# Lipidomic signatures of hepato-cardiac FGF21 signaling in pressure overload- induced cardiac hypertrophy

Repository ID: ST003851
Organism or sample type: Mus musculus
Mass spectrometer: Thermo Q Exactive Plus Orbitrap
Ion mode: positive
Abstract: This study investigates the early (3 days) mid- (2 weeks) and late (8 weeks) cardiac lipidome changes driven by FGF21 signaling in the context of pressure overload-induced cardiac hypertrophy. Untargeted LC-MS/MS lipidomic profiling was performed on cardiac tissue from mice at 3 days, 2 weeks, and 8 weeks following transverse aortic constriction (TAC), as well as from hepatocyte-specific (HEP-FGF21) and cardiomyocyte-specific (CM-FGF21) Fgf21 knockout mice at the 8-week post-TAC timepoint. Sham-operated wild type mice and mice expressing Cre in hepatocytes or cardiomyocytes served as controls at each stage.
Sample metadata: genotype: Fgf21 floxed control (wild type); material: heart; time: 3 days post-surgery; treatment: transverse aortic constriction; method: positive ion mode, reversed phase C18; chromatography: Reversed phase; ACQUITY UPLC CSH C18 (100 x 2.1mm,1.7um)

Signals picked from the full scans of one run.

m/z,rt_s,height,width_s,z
850.249,345,1.5e5,5,1
908.620,345,1.1e5,12,-
864.601,345,1.1e5,12,-
183.078,345,7.6e4,49,-
786.527,346,9.1e4,19,-
800.591,346,8.7e4,18,-
688.491,347,1.8e5,7,1
741.551,347,1.7e5,8,1
425.490,347,8.5e4,29,-
772.528,347,8.3e4,10,-
747.517,347,1.2e6,8,1
854.566,347,6.5e5,9,1
890.637,347,4.4e5,7,1
810.600,347,2.0e5,16,1
907.617,347,1.3e5,13,-
784.490,347,1.2e5,6,-
313.273,347,9.7e4,37,-
337.273,347,9.5e4,10,-
720.497,349,1.9e6,7,1
769.499,349,6.6e5,9,1
164.143,349,4.2e5,34,1
734.578,349,3.1e5,6,1
848.637,349,2.2e5,9,1
834.621,349,1.9e5,7,1
877.625,349,1.6e5,10,1
572.524,349,1.2e5,7,-
812.556,349,7.7e4,24,-
870.541,349,6.9e4,5,-
840.550,350,3.9e5,10,1
738.543,350,3.1e5,9,1
178.122,350,2.1e5,55,-
345.603,350,1.3e5,8,-
817.593,350,1.3e5,5,-
742.479,350,1.3e5,7,1
791.481,350,8.7e4,6,-
208.133,350,8.6e4,35,-
862.605,350,7.9e4,9,-
517.902,351,1.1e6,8,2
1034.797,351,4.3e5,7,1
214.227,351,1.3e5,52,-
562.519,351,8.7e4,5,-
274.164,351,6.9e4,49,-
613.519,352,4.0e5,7,1
846.599,352,3.4e5,10,1
866.589,352,1.8e5,8,-
388.253,352,1.3e5,56,-
625.587,352,8.5e4,5,-
328.196,352,8.3e4,51,-
774.564,352,8.3e4,7,-
890.575,353,2.4e5,7,1
904.590,353,2.0e5,8,1
195.122,353,1.8e5,22,-
873.546,353,1.4e5,9,1
180.102,353,8.2e4,51,-
525.045,354,7.3e5,11,3
627.534,354,3.2e5,8,1
872.627,354,2.7e5,12,1
394.286,354,1.7e5,9,-
772.489,354,1.1e5,7,-
316.211,354,7.0e4,52,-
750.507,355,2.0e6,7,1
787.064,355,6.3e5,11,2
836.556,355,5.0e5,11,1
760.565,355,2.2e5,30,-
394.035,355,1.6e5,8,-
781.542,355,1.5e5,8,-
915.678,355,1.2e5,12,1
887.563,355,8.5e4,6,-
760.585,356,1.6e5,9,1
210.196,356,1.6e5,52,-
840.621,357,1.6e6,12,1
820.524,357,3.5e5,13,1
526.049,357,1.6e5,10,-
838.537,357,1.5e5,7,1
852.610,357,1.0e5,9,1
885.492,357,8.7e4,8,-
603.525,357,7.8e4,10,-
1004.759,357,7.7e4,7,1
718.538,358,6.3e5,18,1
790.558,358,4.0e5,5,1
826.606,358,2.5e5,12,1
773.534,358,1.8e5,10,1
872.538,358,1.6e5,9,-
486.355,358,1.2e5,51,-
180.138,358,1.2e5,51,-
761.568,358,1.1e5,11,-
172.152,358,7.5e4,55,-
714.507,359,6.8e5,18,1
742.575,359,1.9e5,11,1
795.513,359,1.4e5,15,1
805.051,359,7.9e4,6,-
851.634,360,4.4e5,7,1
426.320,360,2.8e5,8,2
889.528,360,1.6e5,12,1
195.122,360,1.5e5,14,-
1024.677,360,9.4e4,5,-
746.512,361,1.5e6,8,-
768.496,361,1.5e5,6,-
554.477,361,9.6e4,5,-
845.587,362,2.1e5,17,-
290.268,362,1.1e5,51,-
374.253,362,1.0e5,34,-
158.165,362,7.4e4,51,-
186.058,363,6.0e5,55,-
836.519,363,2.4e5,8,1
742.539,363,7.2e4,13,-
788.558,364,1.9e6,16,1
751.584,364,1.8e6,6,1
376.294,364,8.5e5,6,2
786.505,364,5.2e5,7,1
745.585,364,9.4e4,8,-
808.486,364,8.1e4,7,-
869.601,364,7.7e4,11,1
358.258,364,6.8e4,50,-
738.507,365,1.6e6,11,1
388.211,365,7.6e4,49,-
777.612,366,1.3e5,11,1
760.490,366,1.2e5,7,1
908.615,367,8.6e4,9,1
911.647,367,8.6e4,9,-
353.292,368,3.4e5,7,2
707.584,368,1.6e5,9,-
302.305,369,9.5e4,50,-
798.505,369,2.7e5,9,1
388.268,369,1.1e5,50,-
360.237,369,1.1e5,50,-
474.284,369,9.9e4,17,-
332.206,369,9.6e4,31,-
432.295,369,8.6e4,52,-
369.428,369,7.7e4,49,-
339.289,370,9.0e5,11,1
812.519,370,4.6e5,6,1
814.604,370,2.7e5,4,1
838.571,370,2.0e5,7,-
718.582,370,1.9e5,3,-
460.268,370,1.9e5,17,-
364.232,370,1.1e5,31,-
286.310,370,1.1e5,49,-
378.248,370,1.0e5,46,-
352.232,370,1.0e5,29,-
185.983,370,9.5e4,55,-
320.206,370,9.2e4,49,-
416.373,370,8.8e4,47,-
450.305,370,8.3e4,16,-
270.315,370,8.1e4,51,-
366.248,370,8.1e4,28,-
875.646,370,7.5e4,4,-
376.269,370,7.0e4,48,-
746.512,371,1.9e6,8,1
601.518,371,9.3e5,7,1
740.559,371,6.3e5,13,-
563.503,371,5.7e5,5,-
844.583,371,4.8e5,17,-
851.590,371,4.5e5,5,1
695.484,371,3.6e5,8,2
893.636,371,3.6e5,5,1
865.604,371,3.4e5,7,1
882.580,371,3.1e5,7,-
824.542,371,2.5e5,5,-
907.652,371,2.5e5,5,-
752.544,371,2.3e5,5,-
775.548,371,2.2e5,5,-
805.539,371,2.2e5,6,-
714.543,371,2.0e5,8,1
649.519,371,1.6e5,5,-
763.511,371,1.6e5,5,-
625.519,371,1.5e5,6,1
732.545,371,1.5e5,5,-
167.118,371,1.2e5,57,-
502.315,371,1.2e5,14,-
448.290,371,1.1e5,16,-
802.609,371,1.0e5,5,-
362.253,371,9.5e4,29,-
516.331,371,9.2e4,40,-
258.279,371,9.0e4,51,-
623.503,371,8.8e4,5,-
372.222,371,8.2e4,51,-
420.258,371,8.2e4,47,-
297.242,371,7.6e4,51,-
330.263,371,7.5e4,51,-
766.574,373,1.6e6,6,1
385.273,373,1.4e6,8,1
820.580,373,1.2e6,16,1
584.297,373,1.0e6,8,-
823.558,373,9.5e5,5,-
566.287,373,8.1e5,8,-
391.283,373,1.9e5,55,-
404.263,373,1.3e5,37,-
225.209,373,1.2e5,6,-
525.045,375,5.1e5,6,3
911.560,377,9.9e5,9,-
560.901,379,6.1e5,9,2
188.108,379,2.5e5,9,-
201.763,380,1.8e6,6,-
805.809,380,1.2e6,11,1
202.016,380,5.0e5,7,-
201.515,380,4.1e5,11,-
764.557,382,1.3e6,11,1
807.314,382,1.0e6,13,-
806.824,382,1.0e6,7,-
